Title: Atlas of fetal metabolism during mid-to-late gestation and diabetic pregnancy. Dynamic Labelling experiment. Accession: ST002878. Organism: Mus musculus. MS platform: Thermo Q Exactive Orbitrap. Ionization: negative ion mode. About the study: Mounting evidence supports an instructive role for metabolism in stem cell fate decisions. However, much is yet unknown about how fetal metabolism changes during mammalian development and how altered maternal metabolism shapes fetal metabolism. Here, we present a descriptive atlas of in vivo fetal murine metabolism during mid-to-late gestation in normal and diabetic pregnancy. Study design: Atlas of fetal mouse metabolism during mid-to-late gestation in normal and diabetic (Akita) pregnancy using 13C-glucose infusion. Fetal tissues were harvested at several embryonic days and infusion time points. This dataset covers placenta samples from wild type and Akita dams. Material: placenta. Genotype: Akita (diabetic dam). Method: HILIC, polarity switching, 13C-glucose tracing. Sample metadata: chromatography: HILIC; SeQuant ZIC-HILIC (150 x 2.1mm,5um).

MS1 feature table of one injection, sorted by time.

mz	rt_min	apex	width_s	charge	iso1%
524.297	1.67	2.6e5	9	-	-
748.524	1.67	2.4e5	15	-	-
157.122	1.72	3.7e6	12	1	10
336.326	1.72	9.7e5	21	1	27
619.286	1.72	8.4e5	12	1	34
498.287	1.72	2.5e5	9	-	-
155.106	1.72	2.3e5	15	-	-
359.185	1.72	2.1e5	9	-	-
280.263	1.77	3.4e8	12	1	19
278.248	1.77	3.7e7	12	1	18
254.248	1.77	1.5e7	14	1	16
282.279	1.77	1.0e7	12	1	19
292.227	1.77	5.4e6	12	1	20
143.106	1.77	3.4e6	12	1	6
205.158	1.77	2.0e6	12	1	11
294.243	1.77	1.7e6	12	1	17
842.552	1.77	1.6e6	17	1	49
308.295	1.77	1.6e6	12	1	21
818.553	1.77	1.1e6	20	1	47
242.175	1.77	1.1e6	9	-	-
361.201	1.77	9.7e5	9	-	-
324.253	1.77	9.0e5	12	-	-
866.552	1.77	8.2e5	14	1	43
70.066	1.77	7.8e5	12	-	-
321.043	1.77	6.8e5	12	-	-
170.117	1.77	5.7e5	24	-	-
199.006	1.77	5.6e5	9	-	-
186.112	1.77	5.6e5	12	-	-
524.276	1.77	4.9e5	12	-	-
868.567	1.77	4.8e5	17	1	52
310.237	1.77	4.6e5	14	-	-
385.177	1.77	4.4e5	9	1	29
310.310	1.77	4.2e5	12	-	-
163.075	1.77	3.6e5	9	-	-
223.027	1.77	3.4e5	12	-	-
213.014	1.77	3.1e5	9	-	-
239.059	1.77	3.1e5	12	-	-
792.537	1.77	3.1e5	20	1	49
375.253	1.77	2.9e5	12	-	-
464.313	1.77	2.8e5	11	-	-
308.259	1.77	2.5e5	11	-	-
840.536	1.77	2.1e5	14	1	45
355.166	1.77	2.0e5	15	-	-
296.258	1.81	3.0e6	11	1	20
243.170	1.81	1.5e6	9	-	-
480.308	1.81	1.1e6	11	1	25
129.091	1.81	1.1e6	9	-	-
436.282	1.81	1.0e6	11	-	-
226.216	1.81	9.1e5	11	-	-
870.583	1.81	7.2e5	24	1	54
276.233	1.81	7.2e5	11	-	-
820.567	1.81	6.3e5	20	1	48
391.284	1.81	6.2e5	9	-	-
405.263	1.81	5.7e5	11	-	-
312.253	1.81	4.2e5	11	-	-
148.951	1.81	4.0e5	11	-	-
314.269	1.81	3.8e5	9	-	-
462.297	1.81	3.4e5	11	-	-
500.276	1.81	3.4e5	11	-	-
478.292	1.81	3.0e5	11	-	-
107.049	1.81	2.0e5	14	-	-
187.006	1.86	5.2e6	11	1	7
763.558	1.86	1.5e6	17	1	43
229.155	1.86	1.1e6	9	-	-
452.277	1.86	9.4e5	11	-	-
377.268	1.86	9.2e5	9	-	-
514.282	1.86	8.1e5	11	1	27
846.584	1.86	5.8e5	24	1	48
417.154	1.86	5.1e5	9	-	-
165.039	1.86	4.8e5	11	-	-
761.543	1.86	4.7e5	17	1	40
628.323	1.86	3.8e5	9	-	-
794.553	1.86	2.8e5	24	1	46
453.131	1.86	2.3e5	11	-	-
616.469	1.86	2.1e5	14	1	35
584.355	1.91	9.6e6	12	1	31
129.054	1.91	4.8e6	9	-	-
437.266	1.91	3.3e6	12	1	24
580.323	1.91	1.9e6	12	-	-
582.339	1.91	1.7e6	12	-	-
435.250	1.91	1.5e6	9	-	-
604.323	1.91	1.3e6	12	-	-
433.235	1.91	7.2e5	9	-	-
463.282	1.91	5.7e5	12	-	-
182.045	1.91	3.8e5	9	-	-
556.323	1.96	1.3e7	12	1	27
409.235	1.96	5.6e6	12	1	22
407.279	1.96	3.3e6	12	1	24
115.075	1.96	2.5e6	12	-	-
202.107	1.96	1.8e6	9	-	-
494.324	1.96	6.6e5	12	-	-
431.216	1.96	4.1e5	12	-	-
112.984	1.96	3.8e5	9	-	-
345.206	1.96	2.6e5	12	-	-
225.185	1.96	2.5e5	15	-	-
172.990	2.01	6.0e6	10	1	6
135.044	2.01	2.3e6	24	-	-
172.097	2.01	9.8e5	13	-	-
393.263	2.01	5.3e5	10	-	-
378.240	2.01	2.3e5	9	-	-
